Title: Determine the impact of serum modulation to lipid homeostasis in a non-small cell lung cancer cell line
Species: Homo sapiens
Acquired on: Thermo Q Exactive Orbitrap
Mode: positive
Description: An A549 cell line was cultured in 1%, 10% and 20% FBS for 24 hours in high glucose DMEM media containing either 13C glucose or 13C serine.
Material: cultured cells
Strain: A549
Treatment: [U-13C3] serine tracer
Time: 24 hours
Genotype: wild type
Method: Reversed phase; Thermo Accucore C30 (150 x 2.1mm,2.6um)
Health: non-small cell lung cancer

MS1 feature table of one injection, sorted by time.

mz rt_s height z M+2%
770.508 1134 1.7e5 - -
663.495 1135 6.2e5 1 -
553.368 1135 3.7e5 1 -
585.523 1135 1.8e5 - -
549.416 1135 9.0e4 - -
560.471 1135 3.6e5 - -
679.469 1135 2.0e5 - -
641.514 1135 1.4e5 - -
888.443 1135 1.3e5 - -
884.614 1135 1.1e5 - -
535.502 1135 9.2e4 - -
906.671 1135 9.1e4 - -
689.512 1136 2.9e5 1 -
540.534 1136 2.5e5 1 -
496.275 1136 1.2e5 - -
298.082 1136 1.1e5 - -
443.341 1136 1.1e5 - -
848.514 1136 8.0e4 - -
820.522 1137 2.8e5 1 -
503.107 1137 4.4e5 1 22
860.614 1137 3.4e5 1 -
725.162 1137 2.9e5 1 38
635.539 1137 2.1e5 - -
741.198 1137 1.7e5 1 76
367.269 1137 1.6e5 - -
359.028 1137 1.6e5 - -
820.585 1137 1.5e5 - -
401.075 1137 1.3e5 - -
326.129 1137 1.3e5 - -
283.030 1137 1.1e5 - -
240.232 1137 1.0e5 - -
430.088 1137 1.0e5 - -
360.362 1137 9.8e4 - -
1073.307 1137 9.2e4 - -
670.241 1137 8.7e4 - -
786.250 1138 1.8e5 1 75
722.703 1138 1.3e5 - -
816.625 1138 1.1e5 - -
864.568 1138 1.1e5 - -
268.978 1138 9.5e4 - -
1264.833 1138 9.2e4 - -
721.582 1138 4.4e5 - -
281.051 1138 2.4e5 - -
319.284 1138 1.1e5 - -
512.379 1138 9.9e4 - -
708.545 1138 9.8e4 - -
283.069 1138 8.3e4 - -
415.036 1139 1.9e5 - -
808.620 1139 1.4e5 - -
343.105 1139 9.7e4 - -
773.615 1139 4.3e5 - -
692.691 1139 2.0e5 1 -
782.546 1139 1.9e5 1 -
755.539 1139 1.5e5 - -
300.061 1139 1.3e5 - -
693.563 1139 8.9e4 - -
596.328 1139 7.9e4 - -
996.309 1140 2.7e5 1 65
756.590 1140 1.5e5 - -
358.367 1140 1.2e5 - -
332.119 1140 9.8e4 - -
797.652 1141 2.4e5 1 -
454.337 1141 1.7e5 - -
629.550 1141 1.0e5 - -
334.186 1141 1.0e5 - -
235.119 1141 1.0e5 - -
754.575 1141 2.7e5 - -
596.566 1141 2.5e5 1 -
678.535 1141 2.0e5 - -
780.552 1141 1.4e5 - -
781.549 1141 1.2e5 - -
842.602 1141 1.2e5 - -
615.450 1141 8.9e4 - -
754.535 1142 2.1e5 - -
777.233 1142 1.7e5 - -
764.558 1142 1.1e5 - -
771.572 1142 5.5e5 - -
318.191 1142 1.1e5 - -
804.489 1142 1.1e5 - -
905.353 1143 5.6e5 1 -
920.352 1143 5.0e5 1 -
898.250 1143 2.7e5 - -
1197.629 1143 2.1e5 1 -
752.639 1143 1.1e5 - -
851.250 1143 1.1e5 - -
698.510 1143 1.1e5 - -
652.660 1144 3.3e5 1 -
591.534 1144 2.0e5 1 -
827.663 1144 2.0e5 1 -
740.501 1144 1.9e5 - -
311.164 1144 1.0e5 - -
397.237 1144 9.1e4 - -
462.297 1144 1.9e5 - -
399.250 1144 1.4e5 - -
908.236 1144 1.4e5 - -
716.200 1144 1.2e5 - -
292.133 1144 1.2e5 - -
603.607 1144 1.1e5 - -
1228.298 1144 1.0e5 - -
940.641 1144 9.6e4 - -
